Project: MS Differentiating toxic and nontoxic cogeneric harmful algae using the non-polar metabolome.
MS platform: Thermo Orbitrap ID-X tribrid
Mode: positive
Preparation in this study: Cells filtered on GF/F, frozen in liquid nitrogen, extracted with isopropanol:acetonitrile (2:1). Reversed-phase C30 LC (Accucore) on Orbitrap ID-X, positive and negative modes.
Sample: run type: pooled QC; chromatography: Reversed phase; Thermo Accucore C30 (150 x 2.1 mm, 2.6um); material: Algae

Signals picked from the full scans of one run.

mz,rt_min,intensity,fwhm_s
955.772,8.67,2.9e6,6
1807.569,8.67,1.0e6,4
1731.538,8.67,8.0e5,5
1755.538,8.67,7.6e5,3
889.762,8.67,7.3e5,4
1020.895,8.68,4.1e6,5
1781.554,8.68,1.9e6,4
978.849,8.68,1.3e6,5
1857.585,8.68,1.2e6,3
1786.509,8.68,8.3e5,4
1836.525,8.68,6.1e5,4
974.817,8.69,4.7e6,4
836.770,8.69,3.4e6,5
1034.911,8.69,2.5e6,6
1831.569,8.69,1.9e6,4
903.821,8.69,1.4e6,6
1036.918,8.69,1.0e6,4
1040.885,8.69,8.0e5,9
579.535,8.69,5.6e5,3
953.837,8.70,1.7e6,4
810.755,8.70,7.1e5,6
945.731,8.70,6.5e5,6
173.449,8.70,6.2e5,8
898.786,8.71,4.2e6,4
1120.939,8.71,9.8e5,9
754.729,8.71,8.9e5,4
1072.927,8.74,4.2e6,5
1118.932,8.74,3.0e6,15
1086.942,8.74,3.0e6,5
808.775,8.74,7.5e5,3
1007.804,8.75,4.9e6,5
492.405,8.75,2.4e6,19
981.788,8.76,2.5e6,4
856.775,8.76,2.5e6,4
1046.911,8.76,2.1e6,4
1060.927,8.76,1.8e6,4
1123.888,8.77,7.3e5,9
806.760,8.77,5.6e5,4
1144.948,8.78,2.3e6,14
1194.963,8.78,1.4e6,17
1026.848,8.78,1.0e6,4
1149.903,8.78,7.5e5,8
1070.932,8.78,6.5e5,5
458.420,8.78,6.2e5,18
1411.203,8.79,4.8e6,3
369.352,8.79,1.7e6,4
910.822,8.79,1.5e6,4
922.786,8.79,1.3e6,2
1042.901,8.79,1.0e6,7
1416.159,8.79,8.5e5,3
1173.903,8.79,8.2e5,8
896.771,8.79,7.8e5,3
894.755,8.79,6.5e5,4
719.574,8.79,6.4e5,3
1168.948,8.80,3.3e6,12
413.266,8.80,1.0e6,7
1000.833,8.81,1.7e6,4
952.833,8.82,1.1e6,4
926.817,8.82,4.1e6,4
1573.387,8.82,1.3e6,3
907.773,8.82,1.2e6,4
987.914,8.82,1.2e6,5
897.731,8.82,6.0e5,6
949.745,8.83,7.6e5,7
1740.524,8.84,3.8e6,5
972.895,8.84,3.1e6,4
1761.584,8.85,3.2e6,4
918.848,8.85,1.2e6,7
1760.572,8.85,6.8e5,2
930.848,8.85,6.2e5,6
932.864,8.86,3.2e6,5
986.911,8.86,2.1e6,4
917.828,8.86,1.5e6,4
898.734,8.86,5.8e5,3
908.806,8.87,2.2e6,5
603.535,8.87,1.3e6,4
890.817,8.87,6.2e5,5
173.449,8.88,1.5e6,7
929.828,8.88,8.2e5,5
1741.559,8.88,8.2e5,3
1714.509,8.89,4.1e6,6
907.852,8.89,2.3e6,4
891.812,8.89,9.3e5,5
880.824,8.89,7.8e5,4
1692.545,8.89,7.2e5,3
1715.545,8.89,5.8e5,4
904.833,8.90,3.9e6,3
1688.494,8.90,3.5e6,5
832.776,8.90,2.7e6,6
906.849,8.90,2.3e6,6
551.503,8.90,2.2e6,4
1717.519,8.90,1.8e6,6
1716.547,8.90,1.5e6,3
892.833,8.90,1.5e6,3
173.448,8.90,1.4e6,5
952.869,8.90,1.0e6,3
778.765,8.90,6.3e5,8
1796.609,8.90,6.0e5,3
361.222,8.90,5.6e5,9
1657.522,8.91,4.3e6,4
1241.063,8.91,1.1e6,4
1688.554,8.91,7.4e5,4
894.848,8.92,4.6e6,4
879.821,8.92,1.9e6,2
937.890,8.92,1.4e6,6
962.853,8.92,1.1e6,5
1770.593,8.92,8.7e5,3
923.729,8.92,8.3e5,4
1662.478,8.92,8.2e5,3
886.822,8.93,3.4e6,4
908.864,8.93,2.8e6,4
1096.948,8.93,1.2e6,4
1027.852,8.93,1.1e6,4
1497.355,8.93,6.0e5,4
1006.916,8.93,5.6e5,6
829.726,8.93,1.5e6,4
1002.849,8.94,1.9e6,5
1026.849,8.94,1.0e6,4
1120.948,8.95,4.6e6,8
1125.903,8.95,1.2e6,6
1068.917,8.95,9.6e5,13
1191.026,8.96,6.6e5,8
1172.971,8.97,1.8e6,8
978.864,8.97,1.1e6,4
926.817,8.98,4.4e6,5
1175.919,8.98,1.9e6,6
1241.042,9.00,6.7e5,7
888.874,9.00,6.1e5,4
1255.058,9.00,6.0e5,7
1020.917,9.00,5.8e5,6
804.781,9.01,1.3e6,5
874.859,9.01,9.6e5,4
1161.882,9.03,1.0e6,4
742.650,9.03,5.9e5,6
884.807,9.05,7.4e5,5
1099.888,9.05,8.7e5,10
1151.919,9.05,7.9e5,10
1196.979,9.06,3.7e6,12
1146.964,9.06,2.6e6,10
1094.932,9.06,2.6e6,11
1201.934,9.06,1.1e6,11
928.833,9.07,2.3e6,4
1028.864,9.07,2.1e6,4
912.838,9.09,2.8e6,4
983.804,9.09,2.1e6,5
864.802,9.09,1.4e6,5
1048.927,9.09,1.3e6,5
982.916,9.09,5.6e5,4
972.895,9.10,3.3e6,5
907.773,9.10,3.1e6,6
1036.927,9.10,3.1e6,4
1062.943,9.10,1.1e6,5
1072.948,9.10,9.7e5,6
1197.983,9.11,3.4e6,12
986.911,9.11,2.6e6,5
1225.002,9.11,6.4e5,14
981.868,9.11,6.2e5,4
1098.955,9.11,5.9e5,2
1046.932,9.11,5.8e5,6
808.776,9.12,2.1e6,4
1070.932,9.12,1.2e6,8
1158.958,9.12,6.1e5,4
822.755,9.13,8.9e5,2
922.786,9.13,7.6e5,2
1124.970,9.13,6.8e5,7
848.771,9.13,5.7e5,4
1097.951,9.14,2.1e6,8
1172.979,9.14,2.0e6,10
1222.995,9.14,1.9e6,14
782.760,9.15,4.6e6,4
862.823,9.15,2.3e6,4
1030.880,9.15,1.2e6,4
787.715,9.15,1.2e6,4
926.818,9.15,9.8e5,6
852.838,9.15,8.5e5,5
866.854,9.15,8.0e5,4
932.901,9.15,6.3e5,4
836.807,9.16,2.0e6,4
1148.979,9.17,3.0e6,6
1096.948,9.17,2.9e6,8
1098.963,9.17,1.3e6,4
1101.903,9.17,9.6e5,8
906.885,9.17,7.5e5,3
1153.934,9.17,1.0e6,5
1009.820,9.17,8.9e5,4
1167.026,9.17,6.1e5,8
834.791,9.18,2.0e6,4
1054.880,9.20,4.0e6,4
301.141,9.20,5.9e5,19
413.266,9.21,1.8e6,9
888.838,9.21,1.1e6,5
922.786,9.23,1.2e6,2
822.755,9.23,1.0e6,2
848.771,9.23,9.9e5,2
894.755,9.23,7.2e5,2
1500.253,9.23,6.4e5,3
868.740,9.23,6.3e5,4
896.771,9.23,5.6e5,2
1495.298,9.24,2.7e6,3
954.849,9.25,1.2e6,4
974.911,9.26,2.0e6,8
909.788,9.26,1.7e6,4
988.927,9.26,1.4e6,5
928.833,9.27,2.4e6,5
1617.449,9.27,1.3e6,3
1765.616,9.28,9.6e5,4
808.776,9.28,7.0e5,5
951.760,9.28,5.7e5,4
1744.556,9.29,1.9e6,4
934.880,9.29,1.6e6,4
910.822,9.29,1.2e6,3
920.864,9.29,1.1e6,4
579.535,9.29,7.8e5,4
1030.880,9.30,4.2e6,4
1080.895,9.30,2.4e6,4
922.880,9.30,2.1e6,4
1032.911,9.30,1.4e6,4
936.896,9.30,1.4e6,5
1098.963,9.30,1.3e6,4
1713.585,9.30,1.3e6,3
1125.982,9.30,8.7e5,4
899.746,9.30,6.7e5,5
1159.000,9.31,6.1e5,3
1074.963,9.32,1.8e6,9
857.757,9.32,1.3e6,5
1150.986,9.32,9.3e5,4
1073.951,9.32,7.6e5,4
806.796,9.33,1.1e6,4
876.875,9.33,6.0e5,4
794.681,9.34,2.9e6,4
1048.948,9.34,2.6e6,5
962.854,9.34,7.6e5,4
1174.995,9.35,1.1e6,12
1395.265,9.35,9.2e5,3
1053.903,9.35,8.2e5,4
706.650,9.35,7.9e5,3
1148.979,9.36,2.7e6,9
1127.919,9.36,1.2e6,7
1184.958,9.37,2.9e6,4
1207.057,9.37,6.7e5,6
1193.042,9.38,7.9e5,8
1105.935,9.39,7.7e5,5
1100.979,9.40,3.2e6,4
1006.880,9.40,4.7e6,4
940.869,9.40,2.9e6,3
1175.998,9.40,9.4e5,12
1072.948,9.41,1.7e6,4
1129.934,9.41,1.3e6,5
1195.057,9.41,8.7e5,5
1209.072,9.41,6.9e5,6
1098.964,9.42,1.5e6,7
1203.026,9.42,1.2e6,4
1050.943,9.42,1.2e6,4
1014.942,9.42,9.6e5,3
1064.958,9.42,9.4e5,4
1181.966,9.42,8.2e5,4
954.849,9.43,2.6e6,4
1000.927,9.43,1.2e6,4
906.885,9.43,9.9e5,4
920.901,9.43,9.5e5,3
985.820,9.43,9.4e5,4
841.762,9.43,9.3e5,3
935.804,9.43,7.8e5,4
974.948,9.43,6.8e5,3
864.838,9.44,4.4e6,3
880.870,9.44,1.5e6,3
960.932,9.44,1.1e6,3
815.747,9.44,1.0e6,3
894.885,9.44,1.0e6,3
934.916,9.44,9.1e5,3
1303.058,9.44,8.9e5,4
537.524,9.44,6.5e5,3
1155.950,9.46,1.3e6,7
1235.089,9.46,6.6e5,8
1221.073,9.47,9.0e5,8
1050.964,9.48,9.8e5,3
1002.943,9.49,9.2e5,7
1081.935,9.49,8.9e5,5
911.804,9.50,4.6e6,4
1795.664,9.50,1.6e6,2
1147.058,9.50,9.7e5,4
806.796,9.51,2.3e6,3
1107.950,9.51,8.0e5,4
1187.089,9.51,7.8e5,3
1173.073,9.51,7.7e5,4
1048.948,9.51,7.4e5,4
1161.073,9.51,6.8e5,6
1022.933,9.51,5.8e5,4
964.927,9.51,9.2e5,4
1229.042,9.51,6.5e5,4
938.854,9.51,6.0e5,3
885.789,9.51,6.0e5,3
950.911,9.52,1.4e6,3
1129.011,9.53,2.9e6,4
982.880,9.53,2.7e6,6
1205.042,9.53,1.9e6,3
1359.266,9.53,1.2e6,3
1969.835,9.53,6.5e5,2
1421.282,9.53,6.4e5,3
1179.026,9.54,4.8e6,4
369.352,9.54,1.8e6,4
770.681,9.54,1.7e6,3
371.316,9.54,1.7e6,39
668.634,9.54,1.3e6,3
1307.235,9.54,1.1e6,4
1183.981,9.54,5.6e5,4
1293.219,9.55,3.6e6,3
836.728,9.55,2.6e6,4
1100.979,9.55,2.4e6,4
1333.250,9.55,8.3e5,4
1943.819,9.55,6.7e5,3
1917.803,9.55,5.6e5,2
279.159,9.56,1.3e6,142
338.342,9.56,8.5e5,142
1267.203,9.57,1.3e6,3
458.420,9.57,8.3e5,166
1119.005,9.57,5.5e5,4
1078.974,9.58,2.2e6,3
1028.958,9.58,1.8e6,4
1013.851,9.58,1.4e6,4
1042.974,9.58,1.4e6,4
984.896,9.58,1.4e6,3
963.835,9.58,1.0e6,3
1104.990,9.58,6.3e5,2
1092.989,9.59,1.7e6,3
1060.927,9.60,6.5e5,3
838.822,9.61,3.5e6,3
892.869,9.61,1.1e6,3
908.901,9.61,5.9e5,4
1175.089,9.62,1.9e6,4
1109.966,9.62,1.7e6,4
1189.104,9.62,1.4e6,4
1201.104,9.63,7.5e5,4
1131.026,9.63,4.6e6,4
1076.979,9.63,1.4e6,3
886.838,9.63,8.7e5,4
1135.982,9.63,6.6e5,3
1050.964,9.63,5.8e5,3
1215.120,9.63,5.7e5,4
1258.077,9.64,8.3e5,4
1257.073,9.64,6.5e5,5
1004.958,9.66,3.1e6,3
1018.974,9.66,2.6e6,3
939.835,9.66,2.2e6,3
992.958,9.66,6.5e5,4
978.943,9.67,8.9e5,4
1241.021,9.68,1.1e6,3
1030.974,9.69,7.4e5,4
1403.328,9.71,2.8e6,3
986.911,9.71,6.3e5,7
1036.927,9.72,8.0e5,3
996.932,9.73,1.7e6,3
1159.057,9.73,6.4e5,4
1377.313,9.74,1.8e6,3
1137.997,9.74,1.0e6,4
1203.120,9.74,9.3e5,4
1217.136,9.74,7.2e5,4
1088.958,9.75,1.2e6,3
1351.297,9.75,7.9e5,4
866.854,9.75,1.3e6,4
1334.270,9.75,9.5e5,3
1105.011,9.76,1.0e6,4
448.327,9.78,5.6e5,163
988.927,9.79,1.9e6,4
1032.989,9.80,3.4e6,4
967.866,9.80,2.5e6,3
936.896,9.81,2.5e6,4
1047.005,9.81,2.4e6,4
1119.020,9.91,2.1e6,4
990.942,9.95,6.1e5,4
1301.166,10.18,7.2e5,4
493.408,10.37,1.5e6,144
492.405,10.57,4.3e6,145
479.392,11.22,2.9e6,167
414.270,11.29,9.4e5,105
393.298,11.62,5.9e5,95
413.266,11.63,3.4e6,108
301.141,11.64,1.5e6,109
851.790,11.71,1.0e6,4
948.802,11.71,6.3e5,3
896.770,11.73,1.4e6,4
838.838,11.75,8.1e5,7
922.786,11.75,2.7e6,2
786.588,11.75,2.6e6,2
822.755,11.75,2.0e6,2
876.802,11.75,1.9e6,4
772.573,11.75,1.9e6,2
848.770,11.75,1.8e6,2
850.786,11.75,1.6e6,4
894.755,11.75,1.6e6,2
886.619,11.75,1.6e6,2
868.739,11.75,1.4e6,2
968.770,11.75,1.4e6,2
872.604,11.75,1.2e6,2
897.774,11.75,9.3e5,2
750.559,11.75,9.3e5,2
918.755,11.75,9.0e5,2
658.541,11.75,8.6e5,2
926.744,11.75,8.5e5,2
794.724,11.75,8.3e5,2
